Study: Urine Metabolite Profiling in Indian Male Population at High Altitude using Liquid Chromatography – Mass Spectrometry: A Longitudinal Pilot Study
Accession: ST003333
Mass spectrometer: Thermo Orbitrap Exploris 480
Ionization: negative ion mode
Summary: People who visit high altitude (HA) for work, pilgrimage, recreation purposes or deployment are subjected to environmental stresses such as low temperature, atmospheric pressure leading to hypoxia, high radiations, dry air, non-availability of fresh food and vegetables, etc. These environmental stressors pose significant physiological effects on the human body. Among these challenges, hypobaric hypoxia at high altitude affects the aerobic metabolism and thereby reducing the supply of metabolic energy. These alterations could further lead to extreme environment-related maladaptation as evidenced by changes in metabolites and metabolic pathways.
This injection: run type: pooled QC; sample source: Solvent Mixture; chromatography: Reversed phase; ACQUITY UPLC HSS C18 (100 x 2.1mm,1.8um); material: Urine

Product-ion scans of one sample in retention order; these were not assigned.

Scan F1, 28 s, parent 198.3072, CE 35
162.839 | 999
160.842 | 368

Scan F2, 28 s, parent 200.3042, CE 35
164.836 | 915
163.839 | 24
162.839 | 999

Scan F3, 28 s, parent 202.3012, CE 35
166.833 | 305
164.836 | 999

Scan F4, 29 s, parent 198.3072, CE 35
162.838 | 999
160.841 | 354

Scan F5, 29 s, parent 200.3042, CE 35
164.836 | 957
162.839 | 999

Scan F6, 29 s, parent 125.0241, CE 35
98.036 | 35
55.030 | 136
55.019 | 26
41.998 | 999
41.014 | 453

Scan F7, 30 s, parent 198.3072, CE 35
162.839 | 999
160.842 | 362

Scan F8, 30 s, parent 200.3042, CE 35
165.836 | 29
164.836 | 867
163.839 | 23
162.839 | 999

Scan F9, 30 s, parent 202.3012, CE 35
166.833 | 312
164.836 | 999

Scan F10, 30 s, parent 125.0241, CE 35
98.036 | 41
55.030 | 151
41.998 | 999
41.014 | 432

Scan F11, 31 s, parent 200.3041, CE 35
165.836 | 23
164.836 | 949
162.839 | 999
139.113 | 23

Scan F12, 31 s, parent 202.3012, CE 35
166.833 | 314
164.836 | 999

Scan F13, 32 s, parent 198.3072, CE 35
163.839 | 25
162.839 | 999
160.842 | 363

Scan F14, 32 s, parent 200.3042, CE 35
165.836 | 33
164.836 | 942
163.839 | 28
162.839 | 999
158.118 | 27

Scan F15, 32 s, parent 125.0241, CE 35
98.036 | 44
83.014 | 21
55.030 | 139
41.998 | 999
41.014 | 490

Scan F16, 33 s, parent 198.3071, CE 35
162.839 | 999
160.842 | 324

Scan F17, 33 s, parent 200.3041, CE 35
165.836 | 29
164.836 | 884
162.839 | 999

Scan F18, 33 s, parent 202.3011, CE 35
166.833 | 295
165.836 | 22
164.836 | 999

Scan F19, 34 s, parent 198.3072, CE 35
162.839 | 999
160.842 | 369

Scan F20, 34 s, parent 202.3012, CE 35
166.833 | 309
165.836 | 20
164.836 | 999

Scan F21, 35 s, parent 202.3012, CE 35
166.833 | 294
164.836 | 999

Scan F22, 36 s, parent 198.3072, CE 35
162.839 | 999
160.842 | 375

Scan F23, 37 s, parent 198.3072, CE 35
162.838 | 999
160.841 | 375

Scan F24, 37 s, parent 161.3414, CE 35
134.025 | 22
132.981 | 999
130.983 | 29
125.873 | 179
116.986 | 868
104.986 | 111
99.045 | 26
88.991 | 208
85.029 | 28
72.996 | 156
59.014 | 65
57.034 | 37

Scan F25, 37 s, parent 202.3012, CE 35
171.056 | 21
166.833 | 307
164.836 | 999
156.999 | 203
156.912 | 23
155.978 | 46
143.071 | 22
140.116 | 23
130.983 | 40
130.965 | 142
129.968 | 133
129.004 | 72
128.967 | 51
116.071 | 20
93.094 | 23
87.045 | 30
75.994 | 31
73.011 | 59
61.998 | 21
59.014 | 50
58.030 | 41

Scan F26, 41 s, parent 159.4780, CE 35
131.984 | 85
130.983 | 920
115.989 | 107
114.988 | 999
102.988 | 138
87.994 | 26
86.993 | 258
72.000 | 29
70.999 | 241
44.998 | 289

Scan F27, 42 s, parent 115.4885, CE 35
102.988 | 526
98.025 | 391
86.994 | 742
74.025 | 584
72.045 | 325
71.050 | 387
70.999 | 693
47.002 | 622
44.998 | 999
41.999 | 311

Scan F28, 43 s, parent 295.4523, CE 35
266.897 | 539
238.902 | 235
180.921 | 313
164.943 | 215
164.935 | 232
158.978 | 823
154.062 | 466
134.915 | 213
130.983 | 283
120.937 | 203
118.942 | 999
96.987 | 138
96.969 | 192
96.960 | 614
78.959 | 335
72.020 | 134
60.942 | 142

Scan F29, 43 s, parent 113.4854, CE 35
106.008 | 35
85.029 | 47
84.999 | 33
84.990 | 87
80.919 | 34
73.106 | 29
68.995 | 999

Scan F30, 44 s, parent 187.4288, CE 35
159.208 | 75
158.934 | 770
142.007 | 54
125.097 | 193
118.942 | 999
78.959 | 90
76.948 | 63
56.895 | 58

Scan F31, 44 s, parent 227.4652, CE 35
198.922 | 84
181.071 | 42
180.912 | 999
165.128 | 20
164.926 | 151
158.978 | 28
158.900 | 29
152.917 | 250
136.932 | 55
130.983 | 52
96.969 | 50
96.960 | 32
78.959 | 78
59.014 | 22

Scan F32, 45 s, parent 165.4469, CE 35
147.030 | 39
136.940 | 37
129.019 | 43
99.008 | 24
96.969 | 772
96.960 | 999
78.959 | 105
75.008 | 249
59.014 | 25

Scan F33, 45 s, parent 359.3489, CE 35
340.849 | 125
322.837 | 592
320.837 | 29
312.831 | 62
294.831 | 30
262.878 | 39
260.884 | 134
260.872 | 278
256.899 | 37
238.900 | 342
238.877 | 77
222.893 | 45
220.889 | 26
198.908 | 50
180.906 | 155
154.927 | 38
145.964 | 27
134.066 | 22
96.960 | 999
96.922 | 48
94.925 | 23
78.959 | 348

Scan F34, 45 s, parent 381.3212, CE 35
362.822 | 217
320.829 | 25
312.819 | 31
298.852 | 26
296.846 | 39
260.870 | 999
256.898 | 41
244.887 | 30
238.889 | 45
238.878 | 67
238.853 | 27
236.855 | 54
216.778 | 21
176.900 | 25
106.066 | 20
96.960 | 29
96.922 | 27
94.925 | 37
92.928 | 38

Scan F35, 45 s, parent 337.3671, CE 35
318.854 | 47
300.867 | 76
300.842 | 95
282.855 | 32
276.846 | 31
262.868 | 50
260.870 | 198
216.930 | 109
216.918 | 129
216.908 | 77
198.917 | 238
198.907 | 36
180.907 | 25
96.969 | 309
96.960 | 999
96.922 | 37
94.925 | 67
92.928 | 20
78.959 | 130

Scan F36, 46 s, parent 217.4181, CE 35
198.917 | 94
181.071 | 114
148.949 | 36
96.969 | 999
96.960 | 998
96.922 | 82
89.024 | 20
78.959 | 262

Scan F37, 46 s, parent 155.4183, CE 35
136.917 | 197
96.969 | 999
96.960 | 876
94.925 | 30
78.959 | 177

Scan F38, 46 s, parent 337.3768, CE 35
300.865 | 187
300.844 | 73
282.855 | 48
280.855 | 50
272.838 | 49
262.869 | 45
260.884 | 88
260.872 | 150
216.928 | 167
216.918 | 118
216.908 | 55
198.917 | 434
180.907 | 34
176.900 | 44
156.925 | 51
152.883 | 36
96.969 | 441
96.960 | 999
96.922 | 110
94.925 | 158
92.928 | 156
78.959 | 252

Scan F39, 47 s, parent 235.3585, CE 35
178.050 | 64
176.909 | 84
176.900 | 349
135.030 | 34
116.035 | 26
96.969 | 33
96.960 | 22
92.928 | 999
89.024 | 55
86.024 | 31
72.993 | 21
59.014 | 35

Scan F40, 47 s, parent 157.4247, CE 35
138.914 | 205
114.030 | 88
113.060 | 27
98.973 | 23
98.956 | 56
97.004 | 83
96.969 | 999
96.960 | 423
96.922 | 21
78.959 | 172

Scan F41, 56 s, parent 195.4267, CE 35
152.002 | 48
124.007 | 49
115.003 | 100
96.960 | 999
80.965 | 23
59.014 | 21

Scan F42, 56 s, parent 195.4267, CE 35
152.002 | 75
124.007 | 69
115.003 | 58
96.960 | 999
80.965 | 29
59.014 | 21

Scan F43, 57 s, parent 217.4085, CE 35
119.035 | 59
96.960 | 999

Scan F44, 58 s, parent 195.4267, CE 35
152.002 | 91
124.007 | 51
115.003 | 20
96.960 | 999

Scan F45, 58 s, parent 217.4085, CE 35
119.035 | 37
96.960 | 999

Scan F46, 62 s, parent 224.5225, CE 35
124.007 | 999

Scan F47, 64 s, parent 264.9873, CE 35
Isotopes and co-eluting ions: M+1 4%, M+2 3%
96.960 | 999

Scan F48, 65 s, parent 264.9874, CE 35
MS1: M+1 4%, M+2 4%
96.960 | 999

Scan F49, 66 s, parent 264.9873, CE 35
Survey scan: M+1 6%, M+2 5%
167.021 | 22
96.960 | 999

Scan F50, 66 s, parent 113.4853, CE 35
68.996 | 999

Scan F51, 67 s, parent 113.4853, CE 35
68.996 | 999

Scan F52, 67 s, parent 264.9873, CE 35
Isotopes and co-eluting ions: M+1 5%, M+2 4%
167.020 | 24
96.960 | 999

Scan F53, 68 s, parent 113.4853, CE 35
68.996 | 999

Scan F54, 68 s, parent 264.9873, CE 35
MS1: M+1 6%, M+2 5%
167.020 | 24
96.960 | 999

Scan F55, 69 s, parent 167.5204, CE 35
124.040 | 34
124.015 | 999
123.028 | 46
97.004 | 31
96.020 | 124
69.009 | 30
41.998 | 90

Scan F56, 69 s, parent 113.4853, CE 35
68.996 | 999

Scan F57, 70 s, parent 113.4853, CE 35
68.996 | 999

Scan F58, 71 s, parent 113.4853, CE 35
68.995 | 999

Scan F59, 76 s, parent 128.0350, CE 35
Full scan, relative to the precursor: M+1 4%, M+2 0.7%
128.035 | 999
85.029 | 645

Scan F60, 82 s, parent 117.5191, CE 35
99.008 | 110
74.033 | 28
74.024 | 32
73.029 | 999
